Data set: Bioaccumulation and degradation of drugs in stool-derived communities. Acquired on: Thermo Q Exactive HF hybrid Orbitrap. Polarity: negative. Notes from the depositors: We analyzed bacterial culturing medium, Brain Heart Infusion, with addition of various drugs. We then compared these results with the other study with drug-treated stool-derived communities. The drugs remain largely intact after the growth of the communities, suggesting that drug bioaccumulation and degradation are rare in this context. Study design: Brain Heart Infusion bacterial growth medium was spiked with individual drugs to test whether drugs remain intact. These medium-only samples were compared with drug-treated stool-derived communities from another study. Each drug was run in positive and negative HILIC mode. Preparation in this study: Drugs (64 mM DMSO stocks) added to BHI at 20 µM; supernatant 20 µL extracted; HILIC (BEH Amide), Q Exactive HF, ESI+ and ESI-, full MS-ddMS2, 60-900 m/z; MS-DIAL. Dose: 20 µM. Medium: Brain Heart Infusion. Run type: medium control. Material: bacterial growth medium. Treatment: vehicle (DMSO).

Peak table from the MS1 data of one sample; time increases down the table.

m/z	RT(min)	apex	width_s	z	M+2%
218.026	1.46	1.6e5	8	-	-
339.123	1.46	1.6e5	5	-	-
137.035	1.46	1.5e5	9	-	-
298.104	1.46	1.5e5	6	-	-
193.036	1.46	1.4e5	5	-	-
125.046	1.47	8.8e5	8	-	-
369.130	1.47	3.2e5	4	-	-
256.838	1.47	1.6e5	17	-	-
264.074	1.47	1.4e5	7	-	-
318.119	1.47	1.4e5	7	-	-
185.064	1.48	2.0e5	6	-	-
153.066	1.48	1.4e5	10	-	-
247.044	1.48	3.1e5	13	-	-
198.077	1.48	1.6e5	18	-	-
454.183	1.49	7.1e5	5	-	-
258.062	1.49	4.6e5	5	-	-
152.035	1.49	3.6e5	5	-	-
398.193	1.49	2.5e5	7	-	-
333.083	1.49	2.2e5	9	-	-
259.094	1.49	1.8e5	10	-	-
196.072	1.50	5.6e5	8	-	-
346.115	1.50	5.4e5	5	1	-
310.120	1.50	4.4e5	7	1	-
326.049	1.50	4.0e5	5	-	-
133.056	1.50	2.3e5	5	-	-
245.045	1.50	1.7e5	8	-	-
207.008	1.50	1.6e5	9	-	-
179.034	1.50	1.6e5	12	-	-
176.082	1.51	3.4e5	7	-	-
300.073	1.51	2.4e5	4	-	-
183.041	1.51	1.8e5	11	-	-
229.058	1.51	1.8e5	8	-	-
250.030	1.51	1.4e5	5	-	-
168.102	1.51	1.4e5	7	-	-
209.004	1.51	2.7e5	22	-	-
455.187	1.51	1.5e5	5	-	-
248.023	1.52	4.4e5	8	-	-
316.107	1.52	4.1e5	8	-	-
376.181	1.52	3.0e5	8	-	-
425.180	1.52	1.7e5	8	-	-
230.050	1.52	1.7e5	6	-	-
270.066	1.53	4.2e5	6	-	-
204.993	1.53	1.4e5	13	-	-
224.104	1.54	2.4e5	7	-	-
303.027	1.54	1.4e5	16	-	-
200.056	1.55	4.4e5	7	-	-
235.926	1.55	2.3e5	20	-	-
305.216	1.55	1.4e5	8	-	-
424.176	1.55	7.7e5	6	-	-
214.108	1.55	3.3e5	9	-	-
277.184	1.55	2.5e5	6	-	-
470.160	1.55	2.3e5	7	1	-
264.088	1.55	2.1e5	6	-	-
209.066	1.55	1.6e5	20	-	-
357.080	1.55	1.6e5	15	-	-
362.092	1.55	1.6e5	5	-	-
270.110	1.55	1.4e5	9	-	-
228.033	1.56	1.5e6	7	1	-
128.071	1.56	3.9e5	10	-	-
184.043	1.56	2.6e5	7	-	-
155.046	1.56	1.8e5	8	-	-
430.220	1.56	1.8e5	6	-	-
232.939	1.56	1.5e5	7	-	-
189.033	1.57	1.0e6	6	-	-
236.056	1.57	6.0e5	12	1	-
302.092	1.57	3.9e5	4	-	-
321.109	1.57	3.0e5	7	-	-
500.225	1.57	2.5e5	6	-	-
291.200	1.57	2.1e5	8	-	-
172.061	1.58	1.2e6	9	-	-
215.103	1.58	8.5e5	9	-	-
133.023	1.58	5.4e5	2	-	-
263.104	1.58	2.0e5	7	-	-
348.076	1.58	1.7e5	3	-	-
431.161	1.58	1.6e5	6	-	-
127.000	1.58	3.1e5	13	-	-
165.019	1.58	1.9e5	18	-	-
174.022	1.58	1.8e5	5	-	-
457.231	1.58	1.7e5	10	-	-
381.116	1.58	1.5e5	3	-	-
134.019	1.59	7.8e5	4	-	-
414.188	1.59	3.9e5	7	-	-
460.231	1.59	2.4e5	5	-	-
189.040	1.59	2.1e5	5	-	-
183.077	1.59	1.3e5	6	-	-
151.006	1.60	1.6e6	5	1	6
247.063	1.60	1.2e6	3	-	-
160.061	1.60	1.1e6	7	1	-
177.022	1.60	1.0e6	8	-	-
61.987	1.60	8.0e5	2	-	-
446.214	1.60	3.3e5	4	-	-
246.067	1.60	3.0e5	3	-	-
253.093	1.60	3.0e5	5	-	-
261.079	1.60	2.9e5	4	-	-
187.022	1.60	2.3e5	5	-	-
347.146	1.60	2.0e5	3	-	-
403.172	1.60	1.9e5	10	-	-
292.997	1.60	1.9e5	3	-	-
138.019	1.60	1.6e5	36	-	-
261.059	1.60	1.6e5	3	-	-
437.123	1.60	1.4e5	3	-	-
162.982	1.60	1.4e5	23	-	-
277.096	1.60	9.3e5	10	-	-
254.089	1.60	9.2e5	4	-	-
239.077	1.60	8.0e5	3	-	-
393.134	1.60	7.7e5	5	1	-
188.056	1.60	7.5e5	13	-	-
101.024	1.60	7.4e5	5	-	-
362.149	1.60	5.4e5	5	1	27
191.001	1.60	4.0e5	6	-	-
505.229	1.60	3.9e5	6	1	-
170.023	1.60	3.8e5	5	-	-
478.186	1.60	3.3e5	4	-	-
389.168	1.60	3.1e5	5	-	-
383.144	1.60	2.7e5	4	-	-
134.056	1.60	2.5e5	5	-	-
88.011	1.60	2.4e5	12	-	-
80.964	1.60	2.3e5	5	-	-
147.026	1.60	2.2e5	5	-	-
522.177	1.60	2.0e5	3	-	-
241.142	1.60	1.8e5	5	-	-
410.134	1.60	1.8e5	6	-	-
653.352	1.60	1.6e5	5	-	-
286.061	1.60	1.6e5	3	-	-
419.150	1.60	1.5e5	6	-	-
461.086	1.60	1.3e5	4	-	-
218.960	1.61	5.6e5	5	-	-
268.105	1.61	5.4e5	5	-	-
233.028	1.61	4.1e5	4	-	-
181.017	1.61	3.2e5	8	-	-
175.061	1.61	3.0e5	8	-	-
113.006	1.61	2.8e5	10	-	-
159.007	1.61	2.3e5	16	-	-
129.019	1.62	7.5e5	7	-	-
197.042	1.62	3.0e5	6	-	-
60.279	1.62	7.0e5	6	-	-
387.050	1.62	4.7e5	5	-	-
279.093	1.62	3.6e5	10	-	-
112.963	1.62	3.4e5	4	-	-
222.063	1.62	3.4e5	5	-	-
440.166	1.62	3.2e5	12	-	-
113.988	1.62	3.2e5	28	-	-
107.035	1.62	3.0e5	5	-	-
614.287	1.62	2.4e5	3	-	-
327.078	1.62	2.3e5	4	-	-
527.182	1.62	2.0e5	4	-	-
134.484	1.62	2.0e5	5	-	-
120.811	1.62	1.7e5	5	-	-
242.175	1.62	1.6e5	4	-	-
133.611	1.62	1.6e5	4	-	-
198.133	1.62	1.6e5	4	-	-
469.230	1.63	7.0e5	5	1	-
325.081	1.63	6.8e5	7	-	-
60.280	1.63	6.4e5	6	-	-
376.174	1.63	5.2e5	3	-	-
180.052	1.63	4.8e5	5	-	-
285.055	1.63	4.4e5	6	-	-
372.160	1.63	3.7e5	5	-	-
358.162	1.63	2.4e5	4	-	-
402.188	1.63	1.9e5	5	-	-
206.750	1.63	1.8e5	2	-	-
139.006	1.63	1.5e5	7	-	-
359.136	1.63	1.4e5	4	-	-
242.116	1.64	5.5e5	5	-	-
395.076	1.64	2.6e5	4	-	-
313.131	1.64	2.0e5	6	-	-
302.562	1.64	1.7e5	6	-	-
779.293	1.64	1.6e5	4	-	-
197.129	1.65	1.2e6	6	-	-
167.056	1.65	4.2e5	5	-	-
224.005	1.65	1.7e5	4	-	-
339.096	1.65	1.6e5	8	-	-
281.025	1.65	1.5e5	4	-	-
356.116	1.65	6.6e5	5	-	-
374.172	1.65	3.6e5	6	-	-
616.299	1.65	1.7e5	4	-	-
242.991	1.66	8.8e5	5	-	-
94.994	1.66	6.3e5	19	-	-
208.061	1.66	5.2e5	7	-	-
220.098	1.66	4.7e5	5	-	-
140.035	1.66	4.5e5	6	-	-
332.082	1.66	3.8e5	4	-	-
237.007	1.66	3.4e5	5	-	-
309.107	1.66	3.4e5	4	-	-
217.054	1.66	2.1e5	5	-	-
460.121	1.66	1.7e5	3	-	-
121.299	1.66	1.7e5	3	-	-
285.019	1.66	1.5e5	3	-	-
328.027	1.66	1.5e5	5	-	-
111.019	1.67	1.6e6	3	-	-
518.225	1.67	4.2e5	3	-	-
288.109	1.67	2.6e5	7	-	-
542.226	1.67	2.0e5	3	-	-
529.125	1.67	1.9e5	4	-	-
232.028	1.67	1.8e5	6	-	-
345.038	1.67	1.3e5	8	-	-
471.173	1.67	3.4e5	3	-	-
299.034	1.67	3.1e5	5	-	-
404.131	1.67	2.9e5	4	-	-
100.003	1.67	2.4e5	9	-	-
432.126	1.67	2.4e5	3	-	-
121.297	1.67	1.9e5	3	-	-
360.998	1.67	1.8e5	5	-	-
166.050	1.67	1.5e5	5	-	-
453.082	1.67	1.4e5	4	-	-
342.987	1.68	1.1e6	3	-	-
495.118	1.68	9.0e5	3	1	-
200.056	1.68	7.1e5	4	-	-
244.082	1.68	6.5e5	8	-	-
60.765	1.68	5.6e5	4	-	-
92.024	1.68	4.0e5	5	-	-
273.109	1.68	3.0e5	8	-	-
534.294	1.68	2.8e5	4	-	-
389.062	1.68	2.7e5	3	-	-
122.024	1.68	2.6e5	5	-	-
373.089	1.68	2.6e5	4	-	-
421.093	1.68	2.5e5	4	-	-
102.948	1.68	2.5e5	5	-	-
264.063	1.68	1.5e5	3	-	-
243.996	1.68	1.4e5	3	-	-
327.024	1.69	1.4e6	4	-	-
110.024	1.69	9.8e5	4	-	-
333.094	1.69	8.3e5	4	-	-
60.766	1.69	8.2e5	4	-	-
72.268	1.69	5.9e5	4	-	-
339.065	1.69	5.7e5	3	-	-
244.059	1.69	5.1e5	4	-	-
452.131	1.69	5.0e5	3	1	-
147.066	1.69	5.0e5	11	-	-
72.266	1.69	4.9e5	4	-	-
379.082	1.69	4.8e5	3	-	-
136.027	1.69	4.5e5	4	-	-
381.061	1.69	4.1e5	4	-	-
459.174	1.69	4.1e5	3	-	-
388.993	1.69	3.5e5	3	-	-
152.035	1.69	3.3e5	5	-	-
245.114	1.69	3.3e5	6	-	-
570.242	1.69	3.1e5	4	-	-
361.089	1.69	3.0e5	3	-	-
234.956	1.69	2.9e5	4	-	-
413.184	1.69	2.7e5	4	-	-
371.071	1.69	2.2e5	3	-	-
494.122	1.69	2.1e5	3	-	-
517.216	1.69	2.0e5	3	-	-
267.010	1.69	1.8e5	9	-	-
416.132	1.69	1.8e5	3	-	-
487.115	1.69	1.8e5	3	-	-
200.092	1.69	1.7e5	11	-	-
383.990	1.69	1.5e5	3	-	-
66.143	1.69	1.5e5	2	-	-
184.958	1.69	1.5e5	4	-	-
213.077	1.69	1.4e5	4	-	-
347.073	1.70	1.2e6	3	1	-
260.114	1.70	6.4e5	5	-	-
518.145	1.70	5.4e5	3	1	-
405.115	1.70	5.0e5	3	-	-
451.067	1.70	4.8e5	4	-	-
329.020	1.70	4.4e5	5	-	-
385.089	1.70	4.4e5	3	-	-
503.200	1.70	4.1e5	4	-	-
311.050	1.70	3.6e5	4	-	-
341.039	1.70	3.4e5	3	-	-
344.074	1.70	2.9e5	4	-	-
489.184	1.70	2.9e5	3	-	-
181.036	1.70	2.3e5	3	-	-
504.184	1.70	1.9e5	3	-	-
493.125	1.70	1.8e5	4	-	-
270.146	1.70	1.3e5	6	-	-
379.101	1.70	1.0e6	3	-	-
448.158	1.70	8.9e5	3	1	-
141.018	1.70	3.0e5	3	-	-
507.141	1.70	2.7e5	3	-	-
375.116	1.70	2.1e5	2	-	-
391.136	1.70	2.1e5	3	-	-
472.103	1.70	2.0e5	2	-	-
317.007	1.70	1.5e5	19	-	-
445.160	1.70	1.4e5	2	-	-
488.152	1.70	1.4e5	2	-	-
312.191	1.71	6.9e5	3	-	-
435.119	1.71	6.4e5	3	-	-
322.104	1.71	5.8e5	5	1	-
572.257	1.71	2.0e5	3	-	-
299.016	1.71	1.7e5	11	-	-
131.045	1.71	1.3e5	3	-	-
245.077	1.71	1.3e5	4	-	-
169.098	1.72	6.9e5	4	-	-
262.039	1.72	5.9e5	6	-	-
347.111	1.72	3.0e5	3	-	-
402.128	1.72	2.4e5	2	-	-
96.959	1.72	2.2e5	6	-	-
349.127	1.72	2.0e5	2	-	-
173.925	1.72	1.9e5	7	-	-
296.125	1.72	1.7e5	4	-	-
228.033	1.72	1.5e5	4	-	-
198.088	1.72	1.6e6	5	1	-
263.071	1.72	6.3e5	6	-	-
354.106	1.72	5.0e5	6	-	-
370.100	1.72	3.6e5	4	-	-
103.003	1.72	3.2e5	11	-	-
386.132	1.72	2.9e5	8	-	-
358.198	1.72	2.8e5	7	-	-
490.195	1.72	2.7e5	4	-	-
292.083	1.72	2.2e5	3	-	-
567.196	1.73	6.8e5	3	1	-
476.179	1.73	5.8e5	3	-	-
141.019	1.73	4.9e5	3	-	-
335.111	1.73	3.6e5	2	-	-
471.185	1.73	3.3e5	2	-	-
488.179	1.73	2.5e5	3	-	-
127.050	1.73	2.3e5	3	-	-
617.229	1.73	1.7e5	6	-	-
441.200	1.73	1.6e5	3	-	-
212.069	1.73	1.4e5	3	-	-
78.275	1.73	1.4e5	4	-	-
508.216	1.74	1.6e6	5	1	-
281.088	1.74	1.4e6	6	1	-
188.002	1.74	1.3e6	5	-	-
541.172	1.74	1.2e6	3	1	-
191.049	1.74	1.1e6	3	-	-
61.987	1.74	8.6e5	3	-	-
201.088	1.74	8.0e5	5	-	-
512.157	1.74	7.9e5	3	1	-
399.152	1.74	6.6e5	3	-	-
298.997	1.74	6.3e5	4	-	-
136.991	1.74	5.6e5	6	-	-
167.082	1.74	5.2e5	3	-	-
411.153	1.74	5.0e5	3	-	-
383.132	1.74	5.0e5	5	-	-
273.146	1.74	3.6e5	8	-	-
408.117	1.74	3.6e5	4	-	-
421.135	1.74	3.2e5	3	-	-
413.168	1.74	3.2e5	2	-	-
305.043	1.74	3.0e5	4	-	-
299.125	1.74	2.4e5	5	-	-
453.072	1.74	2.3e5	3	-	-
220.065	1.74	2.2e5	5	-	-
235.082	1.74	2.2e5	6	-	-
433.134	1.74	2.0e5	2	-	-
78.274	1.74	1.7e5	4	-	-
313.650	1.74	1.7e5	4	-	-
475.159	1.74	1.7e5	3	-	-
349.013	1.74	1.5e5	19	-	-
435.163	1.74	1.5e5	2	-	-
174.023	1.74	1.5e5	4	-	-
246.044	1.74	1.3e5	3	-	-
148.043	1.74	1.0e6	5	-	-
329.135	1.74	8.5e5	4	-	-
458.146	1.74	7.0e5	3	-	-
366.014	1.74	6.9e5	5	-	-
139.051	1.74	4.6e5	3	-	-
317.978	1.74	3.5e5	5	-	-
300.157	1.74	3.0e5	7	-	-
200.069	1.74	2.8e5	4	-	-
349.075	1.74	2.6e5	5	-	-
391.130	1.74	2.5e5	3	-	-
116.542	1.74	2.1e5	3	-	-
310.552	1.74	1.8e5	4	-	-
190.072	1.74	1.8e5	4	-	-
116.544	1.74	1.7e5	3	-	-
412.089	1.74	1.4e5	2	-	-
78.025	1.75	1.1e6	5	-	-
78.023	1.75	1.0e6	4	-	-
155.082	1.75	1.0e6	3	-	-
291.099	1.75	9.6e5	3	-	-
411.225	1.75	4.9e5	6	1	-
350.051	1.75	4.1e5	4	-	-
540.176	1.75	3.5e5	3	-	-
267.060	1.75	3.4e5	4	-	-
364.067	1.75	3.4e5	3	-	-
526.227	1.75	3.4e5	3	-	-
204.981	1.75	2.6e5	4	-	-
201.034	1.75	2.5e5	3	-	-
263.104	1.75	2.4e5	4	-	-
373.123	1.75	1.9e5	3	-	-
328.152	1.75	1.8e5	9	-	-
425.143	1.75	1.7e5	4	-	-
331.022	1.75	1.7e5	9	-	-
127.050	1.75	1.7e5	2	-	-
239.015	1.75	1.6e5	3	-	-
80.964	1.75	1.5e5	6	-	-
128.959	1.75	1.4e5	12	-	-
337.030	1.75	1.4e5	7	-	-
455.252	1.75	1.4e5	2	-	-
216.033	1.75	1.3e5	2	-	-
79.956	1.75	1.3e5	5	-	-
249.055	1.76	1.5e6	4	-	-
425.241	1.76	1.1e6	9	-	-
321.109	1.76	9.4e5	3	-	-
474.094	1.76	4.0e5	3	-	-
412.020	1.76	3.1e5	4	1	-
309.102	1.76	2.7e5	3	-	-
187.018	1.76	2.6e5	3	-	-
146.045	1.76	2.3e5	12	-	-
314.136	1.76	2.2e5	16	-	-
385.173	1.76	1.7e5	3	-	-
132.029	1.76	1.7e5	9	-	-
407.017	1.76	1.6e5	4	-	-
247.039	1.76	1.6e5	4	-	-
192.033	1.76	1.4e5	3	-	-
167.001	1.76	1.4e5	3	-	-
